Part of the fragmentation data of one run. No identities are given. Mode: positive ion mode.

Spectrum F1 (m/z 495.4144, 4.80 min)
mz 140.0193 intens 40
mz 154.0753 intens 10
mz 195.0186 intens 4
mz 342.2278 intens 32
mz 356.2430 intens 61
mz 369.1806 intens 12
mz 435.2005 intens 7
mz 437.4734 intens 8
mz 439.0760 intens 46
mz 440.1396 intens 9
mz 459.3948 intens 4
mz 464.3989 intens 26
mz 477.3549 intens 19
mz 495.4138 intens 100

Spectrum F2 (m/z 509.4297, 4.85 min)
mz 123.0873 intens 4
mz 154.0471 intens 26
mz 356.2141 intens 100
mz 357.1929 intens 2
mz 453.0585 intens 10
mz 478.3173 intens 27
mz 491.2683 intens 11

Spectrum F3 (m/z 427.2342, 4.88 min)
mz 110.9823 intens 5
mz 205.0400 intens 5
mz 269.1834 intens 46
mz 287.3343 intens 14
mz 315.3240 intens 10
mz 327.1993 intens 9
mz 345.0525 intens 14
mz 367.2410 intens 17
mz 369.2772 intens 33
mz 391.2250 intens 42
mz 399.3842 intens 7
mz 408.4329 intens 5
mz 409.2592 intens 100
mz 410.3235 intens 69

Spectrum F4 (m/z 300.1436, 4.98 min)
mz 97.1198 intens 8
mz 99.1132 intens 4
mz 106.0715 intens 12
mz 176.0501 intens 14
mz 178.1509 intens 11
mz 240.1425 intens 5
mz 244.1158 intens 86
mz 254.2606 intens 12
mz 258.2627 intens 4
mz 264.2491 intens 7
mz 265.0551 intens 6
mz 268.2841 intens 19
mz 276.7004 intens 4
mz 282.9737 intens 100

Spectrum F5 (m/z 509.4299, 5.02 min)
mz 123.0262 intens 3
mz 154.0758 intens 27
mz 184.0693 intens 2
mz 339.2673 intens 3
mz 356.2890 intens 100
mz 449.2428 intens 3
mz 453.2818 intens 5
mz 478.3807 intens 25
mz 491.3657 intens 14

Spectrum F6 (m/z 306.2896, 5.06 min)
mz 99.0268 intens 30
mz 120.9521 intens 25
mz 159.0814 intens 69
mz 169.2089 intens 31
mz 186.0316 intens 34
mz 207.2114 intens 100
mz 213.0780 intens 23
mz 221.0509 intens 34
mz 236.2256 intens 45
mz 241.8781 intens 22
mz 247.2955 intens 87
mz 248.9141 intens 40
mz 263.3275 intens 65
mz 274.1706 intens 50

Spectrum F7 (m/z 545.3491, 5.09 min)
mz 96.0804 intens 100
mz 97.0837 intens 30
mz 142.8732 intens 4
mz 177.1107 intens 4
mz 184.0728 intens 5
mz 265.8093 intens 3
mz 371.3493 intens 4
mz 375.1803 intens 9
mz 377.1959 intens 13
mz 382.8109 intens 4
mz 479.8030 intens 4
mz 505.9379 intens 3
mz 509.4309 intens 28
mz 527.3011 intens 5

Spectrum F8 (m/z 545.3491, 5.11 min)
mz 375.3068 intens 2
mz 377.2620 intens 3
mz 395.0838 intens 3
mz 423.4476 intens 3
mz 429.1595 intens 3
mz 460.9027 intens 3
mz 485.1089 intens 6
mz 487.2716 intens 8
mz 501.2880 intens 3
mz 509.4006 intens 100
mz 526.4062 intens 5
mz 527.3045 intens 15
mz 545.3550 intens 23

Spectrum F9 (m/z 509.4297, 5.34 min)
mz 123.0752 intens 2
mz 154.0585 intens 29
mz 339.2087 intens 4
mz 356.2229 intens 100
mz 449.3029 intens 3
mz 453.1395 intens 11
mz 454.1302 intens 4
mz 478.3167 intens 28
mz 491.2846 intens 8

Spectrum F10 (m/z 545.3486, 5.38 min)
mz 184.1634 intens 3
mz 279.2668 intens 2
mz 419.0728 intens 3
mz 433.2794 intens 3
mz 474.3492 intens 2
mz 485.1195 intens 7
mz 487.3231 intens 3
mz 501.0317 intens 3
mz 509.3626 intens 100
mz 510.4209 intens 3
mz 513.3141 intens 3
mz 527.2747 intens 12

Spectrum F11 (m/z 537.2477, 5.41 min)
mz 181.0244 intens 6
mz 284.1200 intens 5
mz 369.1823 intens 100
mz 407.2622 intens 5
mz 447.1714 intens 10
mz 479.1337 intens 18
mz 519.3895 intens 8

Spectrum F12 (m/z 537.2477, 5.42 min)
mz 239.1332 intens 2
mz 369.1494 intens 3
mz 455.3625 intens 3
mz 477.4770 intens 4
mz 479.0879 intens 100
mz 501.4506 intens 7
mz 518.3068 intens 3
mz 519.3324 intens 31
mz 520.0979 intens 7

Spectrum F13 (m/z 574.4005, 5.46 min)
mz 133.0859 intens 26
mz 139.1494 intens 12
mz 213.9843 intens 28
mz 231.1739 intens 19
mz 275.2013 intens 26
mz 277.2158 intens 14
mz 375.1712 intens 100
mz 377.2015 intens 13
mz 384.9601 intens 12
mz 430.8988 intens 11
mz 431.2330 intens 81
mz 485.2073 intens 42
mz 487.2966 intens 23
mz 517.7907 intens 13

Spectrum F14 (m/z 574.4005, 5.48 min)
mz 417.1916 intens 9
mz 431.2311 intens 24
mz 471.0631 intens 17
mz 485.2187 intens 25
mz 486.2749 intens 14
mz 487.2859 intens 68
mz 489.0878 intens 12
mz 514.2591 intens 13
mz 516.2031 intens 19
mz 517.1340 intens 15
mz 538.5444 intens 9
mz 555.5148 intens 20
mz 556.3213 intens 50
mz 557.2809 intens 100

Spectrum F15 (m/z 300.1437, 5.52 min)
mz 85.0439 intens 5
mz 154.0961 intens 6
mz 169.1976 intens 9
mz 170.2221 intens 17
mz 179.1613 intens 8
mz 179.9890 intens 10
mz 199.0642 intens 13
mz 207.2589 intens 7
mz 226.1324 intens 9
mz 226.8000 intens 6
mz 244.0016 intens 13
mz 250.2270 intens 10
mz 282.1888 intens 100
mz 283.1806 intens 68

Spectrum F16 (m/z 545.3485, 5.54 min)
mz 267.2919 intens 4
mz 309.3077 intens 3
mz 351.3560 intens 4
mz 359.1960 intens 5
mz 425.3479 intens 8
mz 433.3457 intens 6
mz 444.9996 intens 4
mz 449.1031 intens 5
mz 467.2088 intens 5
mz 469.2981 intens 8
mz 509.4539 intens 100
mz 519.1119 intens 4
mz 526.8024 intens 5
mz 527.4722 intens 32

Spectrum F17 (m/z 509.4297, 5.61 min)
mz 122.9800 intens 4
mz 154.0695 intens 26
mz 339.2617 intens 5
mz 356.2897 intens 100
mz 453.2952 intens 15
mz 454.2005 intens 4
mz 478.4042 intens 28
mz 491.3188 intens 11

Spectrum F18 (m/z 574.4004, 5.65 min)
mz 133.0855 intens 20
mz 138.0986 intens 12
mz 139.1111 intens 17
mz 362.2834 intens 11
mz 375.1709 intens 100
mz 376.1460 intens 15
mz 377.1959 intens 24
mz 431.2337 intens 95
mz 461.5471 intens 16
mz 484.9459 intens 11
mz 485.2029 intens 37
mz 487.2939 intens 22
mz 553.6778 intens 15

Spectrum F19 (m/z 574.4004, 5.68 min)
mz 277.1757 intens 14
mz 431.2245 intens 34
mz 475.4039 intens 16
mz 485.1013 intens 34
mz 487.2174 intens 95
mz 493.0381 intens 16
mz 514.1906 intens 23
mz 516.3084 intens 18
mz 517.1256 intens 16
mz 537.3136 intens 18
mz 555.3854 intens 53
mz 556.3608 intens 66
mz 557.2419 intens 100
mz 574.4026 intens 100

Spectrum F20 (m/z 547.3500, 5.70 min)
mz 120.0394 intens 32
mz 121.0640 intens 35
mz 133.0853 intens 78
mz 165.0905 intens 55
mz 222.2262 intens 29
mz 323.1519 intens 100
mz 371.1663 intens 43
mz 521.9575 intens 32
mz 529.4293 intens 49

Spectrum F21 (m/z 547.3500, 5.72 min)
mz 323.4033 intens 7
mz 417.3331 intens 8
mz 487.2025 intens 23
mz 488.3680 intens 13
mz 489.3521 intens 7
mz 509.4941 intens 28
mz 511.4163 intens 13
mz 512.3427 intens 10
mz 515.2583 intens 8
mz 528.4941 intens 18
mz 529.3959 intens 58
mz 530.2983 intens 100
mz 538.3734 intens 15
mz 539.0211 intens 8

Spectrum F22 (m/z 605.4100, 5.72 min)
mz 115.0436 intens 51
mz 118.1223 intens 76
mz 163.9037 intens 49
mz 164.9198 intens 79
mz 179.1811 intens 47
mz 191.0430 intens 42
mz 289.2527 intens 74
mz 291.7982 intens 43
mz 309.2378 intens 59
mz 318.7303 intens 44
mz 408.0362 intens 43
mz 523.2722 intens 44
mz 547.2243 intens 100
mz 547.3291 intens 67

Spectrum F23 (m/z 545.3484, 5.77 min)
mz 168.9253 intens 11
mz 183.9940 intens 10
mz 299.2303 intens 10
mz 362.1932 intens 13
mz 407.3206 intens 19
mz 426.2566 intens 12
mz 485.2624 intens 20
mz 487.0367 intens 14
mz 509.3227 intens 100
mz 510.1784 intens 23
mz 526.3313 intens 14
mz 527.1680 intens 53
mz 528.5020 intens 18
mz 545.3558 intens 83

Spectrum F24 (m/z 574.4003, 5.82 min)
mz 419.3854 intens 13
mz 420.3453 intens 11
mz 431.2438 intens 48
mz 451.3314 intens 51
mz 452.2919 intens 48
mz 455.2544 intens 9
mz 487.2715 intens 100
mz 514.3461 intens 5
mz 516.2328 intens 7
mz 541.3344 intens 10
mz 542.3008 intens 5
mz 555.4796 intens 32
mz 556.3762 intens 42
mz 557.2321 intens 34

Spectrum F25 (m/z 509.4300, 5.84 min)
mz 123.0804 intens 2
mz 154.0397 intens 25
mz 339.1909 intens 10
mz 340.2292 intens 2
mz 356.2304 intens 100
mz 449.3250 intens 3
mz 451.1750 intens 3
mz 453.1703 intens 62
mz 454.2267 intens 13
mz 478.3661 intens 28
mz 491.2813 intens 10

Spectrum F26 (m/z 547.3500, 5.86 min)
mz 121.0646 intens 62
mz 133.0854 intens 100
mz 152.1237 intens 35
mz 154.8863 intens 44
mz 157.8035 intens 43
mz 233.2113 intens 37
mz 272.1594 intens 37
mz 292.2313 intens 58
mz 319.0834 intens 46
mz 371.1519 intens 38
mz 413.0721 intens 38
mz 529.4260 intens 57

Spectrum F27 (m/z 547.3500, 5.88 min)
mz 364.2888 intens 7
mz 384.2183 intens 9
mz 408.3113 intens 10
mz 452.3424 intens 8
mz 475.3180 intens 8
mz 479.2332 intens 7
mz 487.3064 intens 20
mz 488.3107 intens 8
mz 509.4353 intens 17
mz 511.4390 intens 14
mz 515.3472 intens 10
mz 529.3850 intens 100
mz 530.3030 intens 48
mz 538.3192 intens 10

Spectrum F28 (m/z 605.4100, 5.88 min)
mz 118.1227 intens 46
mz 171.8075 intens 27
mz 234.0123 intens 27
mz 287.2199 intens 30
mz 288.8817 intens 30
mz 298.7084 intens 28
mz 336.1115 intens 26
mz 528.9909 intens 32
mz 547.2312 intens 100
mz 547.3273 intens 98

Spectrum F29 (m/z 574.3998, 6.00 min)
mz 277.2998 intens 4
mz 375.3156 intens 4
mz 377.1635 intens 5
mz 427.1420 intens 4
mz 431.2164 intens 34
mz 455.1253 intens 4
mz 459.5319 intens 4
mz 471.0976 intens 2
mz 481.9419 intens 9
mz 487.2845 intens 100
mz 488.4198 intens 3
mz 555.4222 intens 8
mz 556.3187 intens 11
mz 557.4216 intens 9

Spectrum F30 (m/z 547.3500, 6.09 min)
mz 219.2467 intens 7
mz 262.2571 intens 6
mz 435.2354 intens 6
mz 479.2037 intens 31
mz 487.2643 intens 14
mz 488.3798 intens 16
mz 489.3043 intens 9
mz 509.5322 intens 54
mz 511.5441 intens 18
mz 515.3534 intens 9
mz 528.6462 intens 22
mz 529.4217 intens 100
mz 530.4420 intens 65
mz 538.5273 intens 9

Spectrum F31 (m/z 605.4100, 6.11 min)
mz 545.3558 intens 6
mz 546.3091 intens 19
mz 547.3123 intens 100
mz 569.2441 intens 3
mz 586.6507 intens 3
mz 587.3889 intens 19
mz 588.3289 intens 5

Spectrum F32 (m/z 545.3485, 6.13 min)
mz 184.0456 intens 11
mz 184.9559 intens 4
mz 321.0973 intens 5
mz 399.6794 intens 4
mz 417.4603 intens 7
mz 428.1438 intens 5
mz 431.4518 intens 4
mz 461.0754 intens 6
mz 484.3463 intens 5
mz 485.1424 intens 12
mz 487.5028 intens 5
mz 509.3501 intens 100
mz 526.3885 intens 9
mz 527.2755 intens 48

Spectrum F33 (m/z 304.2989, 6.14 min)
mz 91.0703 intens 15
mz 156.1097 intens 2
mz 193.0984 intens 2
mz 212.1622 intens 81
mz 212.7861 intens 4
mz 287.0146 intens 7
mz 304.3029 intens 100

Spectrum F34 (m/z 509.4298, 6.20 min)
mz 122.9901 intens 4
mz 154.0545 intens 28
mz 356.2534 intens 100
mz 357.2704 intens 2
mz 453.2757 intens 3
mz 478.3470 intens 30
mz 491.4108 intens 9

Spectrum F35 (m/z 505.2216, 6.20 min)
mz 116.9851 intens 28
mz 251.2029 intens 27
mz 267.1495 intens 32
mz 319.1938 intens 44
mz 375.1723 intens 54
mz 376.1736 intens 99
mz 432.2372 intens 100
mz 443.3233 intens 42
mz 468.3891 intens 49
mz 469.3580 intens 40
mz 469.4055 intens 46
mz 486.4032 intens 40
mz 487.4173 intens 41
mz 487.8870 intens 27

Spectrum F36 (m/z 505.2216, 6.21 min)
mz 311.2366 intens 3
mz 319.2292 intens 5
mz 394.2100 intens 4
mz 406.4149 intens 3
mz 408.2363 intens 5
mz 432.1508 intens 3
mz 444.3829 intens 3
mz 445.3464 intens 4
mz 449.2614 intens 3
mz 468.3903 intens 14
mz 469.4663 intens 17
mz 486.3348 intens 18
mz 487.3121 intens 57
mz 488.2337 intens 100

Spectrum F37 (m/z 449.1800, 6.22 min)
mz 97.0046 intens 8
mz 117.0098 intens 100
mz 147.0206 intens 52
mz 149.0361 intens 14
mz 165.0311 intens 24
mz 179.0467 intens 16
mz 197.0574 intens 7
mz 213.0076 intens 19
mz 215.0830 intens 8
mz 243.0180 intens 93
mz 353.1874 intens 9
mz 361.0964 intens 15
mz 417.1588 intens 21
mz 449.1845 intens 11

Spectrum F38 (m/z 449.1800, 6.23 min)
mz 146.9289 intens 11
mz 164.9356 intens 3
mz 213.0391 intens 2
mz 242.9576 intens 100
mz 393.0736 intens 3
mz 413.3521 intens 2
mz 417.0853 intens 24
mz 431.2892 intens 5

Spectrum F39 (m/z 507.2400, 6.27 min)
mz 184.0390 intens 14
mz 295.1512 intens 10
mz 313.1662 intens 8
mz 365.1131 intens 9
mz 391.3129 intens 9
mz 399.8756 intens 25
mz 406.2642 intens 9
mz 414.7623 intens 19
mz 447.2164 intens 13
mz 470.3420 intens 12
mz 471.3381 intens 24
mz 488.2837 intens 67
mz 489.3367 intens 100
mz 507.2325 intens 46

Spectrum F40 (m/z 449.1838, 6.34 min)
mz 146.9312 intens 11
mz 164.9678 intens 4
mz 242.9454 intens 100
mz 417.1018 intens 26
mz 431.2216 intens 3

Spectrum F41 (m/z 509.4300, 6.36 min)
mz 123.0577 intens 2
mz 154.0350 intens 32
mz 356.1998 intens 100
mz 357.1434 intens 2
mz 453.2132 intens 2
mz 478.3133 intens 32
mz 491.2462 intens 9

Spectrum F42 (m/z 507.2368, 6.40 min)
mz 146.9363 intens 16
mz 249.8499 intens 5
mz 316.9504 intens 5
mz 365.2778 intens 14
mz 383.3351 intens 100
mz 447.2088 intens 16
mz 449.4676 intens 8
mz 461.4604 intens 5
mz 470.4562 intens 5
mz 471.4268 intens 10
mz 475.4631 intens 7
mz 488.4963 intens 40
mz 489.4373 intens 65
mz 498.9610 intens 25

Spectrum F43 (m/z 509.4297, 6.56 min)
mz 123.0377 intens 3
mz 154.0313 intens 28
mz 356.2108 intens 100
mz 478.3202 intens 27
mz 491.2834 intens 7

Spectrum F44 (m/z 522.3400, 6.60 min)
mz 104.1065 intens 4
mz 111.0439 intens 4
mz 184.0730 intens 100
mz 185.0766 intens 39
mz 186.0774 intens 27
mz 457.4038 intens 11
mz 458.4066 intens 39
mz 467.3893 intens 7
mz 468.3909 intens 22
mz 485.3987 intens 7
mz 486.4022 intens 24
mz 503.4105 intens 7
mz 504.3357 intens 4
mz 504.4111 intens 15

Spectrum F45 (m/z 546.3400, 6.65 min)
mz 104.1068 intens 42
mz 105.1100 intens 13
mz 124.9994 intens 2
mz 167.9796 intens 5
mz 184.0732 intens 100
mz 185.0768 intens 36
mz 185.9900 intens 2
mz 186.0776 intens 23
mz 485.2030 intens 5
mz 503.2135 intens 3
mz 528.3358 intens 11
mz 546.3461 intens 18

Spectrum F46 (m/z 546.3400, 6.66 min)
mz 183.9714 intens 40
mz 184.9550 intens 13
mz 186.0706 intens 5
mz 485.1179 intens 3
mz 526.2897 intens 4
mz 527.2642 intens 75
mz 528.2318 intens 100
mz 529.2633 intens 22

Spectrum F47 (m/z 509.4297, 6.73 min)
mz 122.9815 intens 3
mz 154.0255 intens 27
mz 184.0369 intens 4
mz 356.2852 intens 100
mz 473.1259 intens 2
mz 478.3628 intens 28
mz 491.3122 intens 8

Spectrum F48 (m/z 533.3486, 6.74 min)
mz 253.0830 intens 17
mz 277.2215 intens 6
mz 377.2466 intens 8
mz 379.2144 intens 6
mz 403.3213 intens 10
mz 419.2551 intens 8
mz 421.3374 intens 6
mz 473.4066 intens 6
mz 497.4146 intens 22
mz 503.1454 intens 10
mz 514.3791 intens 11
mz 515.3641 intens 100
mz 516.3744 intens 5
mz 525.0078 intens 7

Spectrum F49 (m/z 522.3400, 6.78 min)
mz 184.0446 intens 35
mz 185.0407 intens 13
mz 186.0307 intens 8
mz 457.5294 intens 3
mz 458.4948 intens 3
mz 485.4186 intens 4
mz 486.4270 intens 3
mz 502.3456 intens 5
mz 503.3467 intens 35
mz 504.3289 intens 100
mz 505.0186 intens 3

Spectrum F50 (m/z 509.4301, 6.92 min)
mz 123.0797 intens 2
mz 146.8698 intens 3
mz 154.0566 intens 27
mz 183.9934 intens 5
mz 356.2422 intens 100
mz 357.2725 intens 2
mz 363.1795 intens 2
mz 385.2289 intens 10
mz 478.3638 intens 29
mz 490.4261 intens 2
mz 491.2765 intens 13

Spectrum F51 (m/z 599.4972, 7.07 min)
mz 104.9920 intens 13
mz 163.1121 intens 7
mz 184.0736 intens 14
mz 219.1746 intens 12
mz 273.1795 intens 100
mz 313.9701 intens 5
mz 318.2155 intens 7
mz 319.2205 intens 9
mz 375.1825 intens 14
mz 391.8031 intens 5
mz 517.3480 intens 7
mz 529.4755 intens 5
mz 581.3433 intens 17

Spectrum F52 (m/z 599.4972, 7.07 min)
mz 273.1321 intens 41
mz 301.1821 intens 7
mz 319.2383 intens 16
mz 375.2126 intens 18
mz 470.1707 intens 65
mz 517.4369 intens 25
mz 526.2523 intens 24
mz 538.0200 intens 18
mz 541.2541 intens 11
mz 555.3759 intens 11
mz 567.3297 intens 12
mz 580.4659 intens 15
mz 581.3512 intens 100
mz 582.3763 intens 30

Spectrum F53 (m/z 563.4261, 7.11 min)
mz 247.1666 intens 11
mz 283.1877 intens 2
mz 339.2502 intens 100
mz 563.4272 intens 36

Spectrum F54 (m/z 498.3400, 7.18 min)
mz 104.1065 intens 4
mz 184.0731 intens 100
mz 185.0768 intens 43
mz 186.0774 intens 35
mz 200.1648 intens 3
mz 480.3374 intens 3
mz 498.3341 intens 3

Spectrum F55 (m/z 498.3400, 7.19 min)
mz 184.0560 intens 100
mz 185.0668 intens 43
mz 186.0501 intens 26
mz 478.3499 intens 5
mz 479.3929 intens 40
mz 480.3541 intens 84

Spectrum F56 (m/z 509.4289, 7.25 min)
mz 123.1083 intens 2
mz 146.9385 intens 4
mz 154.0867 intens 31
mz 184.0711 intens 11
mz 356.2675 intens 100
mz 357.1556 intens 2
mz 385.2406 intens 6
mz 449.1446 intens 3
mz 453.0933 intens 9
mz 465.3343 intens 3
mz 478.3600 intens 31
mz 490.3624 intens 4
mz 491.3101 intens 24

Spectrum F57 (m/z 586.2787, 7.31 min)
mz 96.0804 intens 52
mz 111.0368 intens 3
mz 131.1713 intens 3
mz 280.7264 intens 3
mz 287.1608 intens 5
mz 305.1698 intens 9
mz 361.2321 intens 100
mz 362.2356 intens 31
mz 424.4143 intens 3
mz 528.2261 intens 15
mz 537.5388 intens 3
mz 567.3988 intens 16
mz 568.4032 intens 17

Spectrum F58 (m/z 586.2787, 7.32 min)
mz 305.1216 intens 3
mz 361.1988 intens 38
mz 362.1754 intens 15
mz 528.0942 intens 100
mz 567.3690 intens 13
mz 568.3171 intens 19

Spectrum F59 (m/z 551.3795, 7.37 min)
mz 146.9816 intens 96
mz 346.3328 intens 53
mz 368.3149 intens 6
mz 492.3070 intens 100
mz 551.3812 intens 22

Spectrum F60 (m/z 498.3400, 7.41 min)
mz 104.1067 intens 39
mz 105.1099 intens 13
mz 184.0730 intens 100
mz 185.0766 intens 37
mz 186.0773 intens 22
mz 479.3315 intens 3
mz 480.3349 intens 8
mz 498.3447 intens 13

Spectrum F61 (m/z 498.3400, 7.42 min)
mz 104.0494 intens 11
mz 105.0266 intens 4
mz 183.9949 intens 35
mz 184.9958 intens 12
mz 186.0270 intens 2
mz 478.4204 intens 3
mz 479.2784 intens 100
mz 480.2578 intens 37

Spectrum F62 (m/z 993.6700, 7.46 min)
mz 104.1067 intens 63
mz 105.1099 intens 11
mz 124.9996 intens 2
mz 184.0731 intens 100
mz 185.0766 intens 20
mz 186.0774 intens 7
mz 258.1094 intens 3
mz 478.3287 intens 8
mz 479.3324 intens 12
mz 480.3349 intens 8
mz 496.3392 intens 43
mz 497.3424 intens 63
mz 498.3452 intens 45

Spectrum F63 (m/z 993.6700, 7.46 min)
mz 478.2775 intens 11
mz 479.2679 intens 17
mz 480.3530 intens 10
mz 496.3118 intens 74
mz 497.2955 intens 100
mz 498.2576 intens 59
mz 510.2953 intens 5
mz 511.3131 intens 7
mz 512.2722 intens 4
mz 599.4071 intens 16
mz 600.3836 intens 30
mz 601.3612 intens 25

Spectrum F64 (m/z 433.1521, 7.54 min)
mz 159.0279 intens 4
mz 215.1006 intens 14
mz 223.1379 intens 10
mz 244.9909 intens 12
mz 271.2418 intens 11
mz 279.0976 intens 36
mz 321.1060 intens 33
mz 335.1223 intens 75
mz 377.0629 intens 100
mz 397.3224 intens 2
mz 404.3931 intens 2
mz 414.3277 intens 9
mz 415.3358 intens 15

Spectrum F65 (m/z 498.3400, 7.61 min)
mz 104.1067 intens 44
mz 105.1099 intens 14
mz 106.1103 intens 2
mz 184.0731 intens 100
mz 185.0767 intens 41
mz 186.0774 intens 32
mz 200.1648 intens 2
mz 315.2799 intens 2
mz 437.2043 intens 2
mz 480.3347 intens 10
mz 498.3444 intens 27

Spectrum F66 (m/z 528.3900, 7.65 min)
mz 104.1067 intens 37
mz 153.0530 intens 5
mz 175.7888 intens 5
mz 184.0731 intens 100
mz 206.7818 intens 5
mz 221.9111 intens 6
mz 486.9000 intens 5

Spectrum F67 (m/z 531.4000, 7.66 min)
mz 184.0388 intens 40
mz 185.0059 intens 14
mz 186.0035 intens 8
mz 511.3925 intens 4
mz 512.3910 intens 65
mz 513.3692 intens 100

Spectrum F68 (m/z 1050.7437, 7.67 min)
mz 104.1067 intens 60
mz 124.9996 intens 2
mz 184.0731 intens 100
mz 258.1097 intens 3
mz 504.3442 intens 10
mz 511.3883 intens 11
mz 522.3547 intens 62
mz 529.3989 intens 64

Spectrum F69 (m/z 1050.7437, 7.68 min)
mz 504.2595 intens 16
mz 511.3083 intens 18
mz 522.2825 intens 100
mz 528.4176 intens 3
mz 529.3155 intens 99
mz 536.3761 intens 6
mz 543.3413 intens 6
mz 625.3580 intens 29
mz 631.7278 intens 2
mz 632.4160 intens 28

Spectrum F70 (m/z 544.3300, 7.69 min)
mz 104.1067 intens 44
mz 146.9816 intens 3
mz 485.2629 intens 100
mz 544.3365 intens 28

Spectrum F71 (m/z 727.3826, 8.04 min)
mz 176.9849 intens 3
mz 251.1381 intens 3
mz 311.1567 intens 3
mz 313.1191 intens 8
mz 369.1821 intens 34
mz 400.9749 intens 4
mz 449.8988 intens 4
mz 513.8007 intens 4
mz 557.2078 intens 19
mz 603.6340 intens 3
mz 613.2685 intens 81
mz 659.6573 intens 4
mz 669.3300 intens 100
mz 727.3761 intens 6

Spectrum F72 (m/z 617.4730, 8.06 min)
mz 335.2339 intens 2
mz 337.1498 intens 100
mz 338.1110 intens 3
mz 339.1828 intens 31
mz 599.3691 intens 5

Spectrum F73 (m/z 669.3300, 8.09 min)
mz 181.0258 intens 16
mz 189.0309 intens 3
mz 227.0465 intens 3
mz 245.0936 intens 7
mz 283.1090 intens 11
mz 313.1196 intens 27
mz 339.1711 intens 3
mz 353.1871 intens 3
mz 369.1822 intens 96
mz 383.1976 intens 3
mz 501.1442 intens 3
mz 557.2054 intens 54
mz 613.2683 intens 100
mz 669.3310 intens 47

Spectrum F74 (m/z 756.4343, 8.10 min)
mz 181.0263 intens 3
mz 245.0919 intens 2
mz 283.1098 intens 3
mz 313.1197 intens 7
mz 369.1822 intens 43
mz 557.2058 intens 27
mz 613.2679 intens 97
mz 669.3315 intens 100

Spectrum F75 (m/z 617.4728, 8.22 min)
mz 319.2209 intens 1
mz 335.1600 intens 1
mz 337.2314 intens 24
mz 338.2709 intens 1
mz 339.2521 intens 16
mz 532.3041 intens 4
mz 599.4371 intens 2
mz 617.4781 intens 100

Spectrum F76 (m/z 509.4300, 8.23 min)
mz 154.0417 intens 6
mz 184.1264 intens 23
mz 356.2402 intens 19
mz 357.3023 intens 2
mz 448.3270 intens 3
mz 466.2546 intens 4
mz 478.4699 intens 6
mz 491.3560 intens 5
mz 492.2921 intens 100

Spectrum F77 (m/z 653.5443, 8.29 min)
mz 186.1422 intens 12
mz 228.0401 intens 37
mz 260.2850 intens 13
mz 336.2947 intens 38
mz 373.1755 intens 54
mz 511.2867 intens 25
mz 545.4784 intens 100
mz 563.3950 intens 52
mz 569.2933 intens 12
mz 595.3517 intens 72
mz 617.4763 intens 19
mz 621.4893 intens 26
mz 635.3943 intens 33
mz 636.3004 intens 19

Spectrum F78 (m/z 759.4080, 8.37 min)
mz 164.9201 intens 7
mz 184.0728 intens 4
mz 189.0306 intens 4
mz 241.0621 intens 9
mz 245.0932 intens 18
mz 301.1554 intens 3
mz 371.1975 intens 4
mz 401.2081 intens 100
mz 639.4567 intens 4
mz 677.4043 intens 4
mz 701.3572 intens 14

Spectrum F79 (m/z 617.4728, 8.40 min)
mz 335.2578 intens 2
mz 337.2496 intens 29
mz 338.2484 intens 2
mz 339.2586 intens 35
mz 599.4415 intens 4
mz 600.5275 intens 1
mz 617.4785 intens 100

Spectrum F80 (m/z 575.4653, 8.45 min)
mz 95.0852 intens 12
mz 97.1008 intens 21
mz 109.1009 intens 11
mz 125.0959 intens 42
mz 171.1014 intens 38
mz 387.3611 intens 26
mz 389.3405 intens 31
mz 403.3566 intens 12
mz 441.3726 intens 9
mz 461.3621 intens 18
mz 517.3250 intens 8
mz 521.4338 intens 16
mz 539.4453 intens 44
mz 557.4554 intens 100

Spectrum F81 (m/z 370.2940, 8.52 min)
mz 81.1070 intens 8
mz 123.0202 intens 100
mz 154.0296 intens 45
mz 179.1156 intens 4
mz 199.1497 intens 34
mz 217.0729 intens 11
mz 243.2341 intens 4
mz 259.2453 intens 4
mz 310.2559 intens 4
mz 311.3449 intens 5
mz 339.2667 intens 7
mz 352.2611 intens 4
mz 353.2355 intens 3
mz 370.2903 intens 72

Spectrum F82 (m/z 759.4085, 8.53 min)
mz 128.9514 intens 3
mz 164.9200 intens 9
mz 184.0739 intens 5
mz 189.0310 intens 3
mz 241.0620 intens 7
mz 245.0936 intens 20
mz 283.2610 intens 7
mz 301.1559 intens 3
mz 345.1414 intens 3
mz 371.1964 intens 3
mz 401.2081 intens 100
mz 594.1641 intens 3
mz 639.4607 intens 5
mz 701.3572 intens 18

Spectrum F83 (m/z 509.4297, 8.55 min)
mz 104.1161 intens 2
mz 123.0544 intens 4
mz 154.0368 intens 35
mz 356.1543 intens 100
mz 357.1458 intens 3
mz 448.2199 intens 4
mz 449.2386 intens 4
mz 473.4466 intens 2
mz 478.2576 intens 36
mz 490.4815 intens 2
mz 491.3171 intens 11

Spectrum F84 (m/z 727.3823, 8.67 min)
mz 184.1200 intens 20
mz 465.2521 intens 20
mz 542.5900 intens 30
mz 546.4215 intens 16
mz 618.9953 intens 12
mz 637.4786 intens 14
mz 639.4838 intens 21
mz 642.4016 intens 29
mz 645.4032 intens 24
mz 667.3484 intens 59
mz 668.7977 intens 62
mz 669.4689 intens 100
mz 691.4308 intens 19
mz 709.4792 intens 18

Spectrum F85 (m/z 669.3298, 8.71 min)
mz 181.0258 intens 17
mz 189.0310 intens 3
mz 227.0469 intens 3
mz 245.0933 intens 8
mz 283.1089 intens 12
mz 313.1196 intens 30
mz 339.1717 intens 3
mz 353.1869 intens 3
mz 369.1821 intens 100
mz 383.1976 intens 3
mz 501.1442 intens 4
mz 557.2052 intens 54
mz 613.2681 intens 100
mz 669.3308 intens 45

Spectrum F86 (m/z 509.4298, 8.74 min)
mz 123.0347 intens 4
mz 154.0208 intens 26
mz 356.1672 intens 100
mz 357.1817 intens 2
mz 449.1991 intens 4
mz 478.3035 intens 26
mz 491.3909 intens 5

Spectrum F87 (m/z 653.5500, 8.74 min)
mz 116.9672 intens 3
mz 210.1864 intens 5
mz 221.7926 intens 3
mz 313.8423 intens 2
mz 371.1718 intens 11
mz 373.1878 intens 100
mz 391.1997 intens 6
mz 506.2060 intens 2
mz 525.7063 intens 3
mz 529.3870 intens 9
mz 545.5054 intens 7
mz 560.2552 intens 2
mz 595.3979 intens 3
mz 635.4083 intens 4

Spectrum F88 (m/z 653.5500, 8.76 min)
mz 228.1875 intens 16
mz 283.2992 intens 3
mz 310.3257 intens 2
mz 336.2761 intens 10
mz 373.0855 intens 56
mz 475.2697 intens 3
mz 529.4468 intens 6
mz 545.4237 intens 100
mz 562.8317 intens 6
mz 563.5240 intens 20
mz 569.2875 intens 3
mz 595.2321 intens 12
mz 621.4668 intens 5
mz 635.4529 intens 7

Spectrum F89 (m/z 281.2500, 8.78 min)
mz 95.0794 intens 7
mz 97.0814 intens 12
mz 111.0498 intens 8
mz 125.0567 intens 9
mz 155.0989 intens 12
mz 165.1517 intens 8
mz 169.1032 intens 7
mz 179.1170 intens 14
mz 193.1451 intens 8
mz 197.0499 intens 9
mz 207.1485 intens 7
mz 221.2494 intens 8
mz 245.2160 intens 40
mz 263.2407 intens 100

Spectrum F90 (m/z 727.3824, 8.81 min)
mz 165.0051 intens 11
mz 202.1743 intens 8
mz 388.0880 intens 7
mz 482.4067 intens 10
mz 575.8818 intens 11
mz 603.8642 intens 10
mz 642.7750 intens 20
mz 645.3638 intens 24
mz 667.3270 intens 22
mz 668.4906 intens 9
mz 669.3366 intens 100
mz 691.6653 intens 9
mz 708.7073 intens 19
mz 709.6110 intens 8

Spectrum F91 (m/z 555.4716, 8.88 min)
mz 101.1314 intens 22
mz 104.1069 intens 100
mz 125.1695 intens 28
mz 206.0595 intens 25
mz 295.0488 intens 25
mz 310.8792 intens 32
mz 365.7268 intens 24
mz 416.2683 intens 30
mz 471.9822 intens 25
mz 479.7380 intens 28
mz 510.3303 intens 31
mz 536.3970 intens 24
mz 537.4293 intens 39
mz 538.3751 intens 64

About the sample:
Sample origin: Homo sapiens
Instrument: LTQ Velos ETD
Material: blood plasma
Method: LC-MS/MS lipidomics, positive mode
Clinical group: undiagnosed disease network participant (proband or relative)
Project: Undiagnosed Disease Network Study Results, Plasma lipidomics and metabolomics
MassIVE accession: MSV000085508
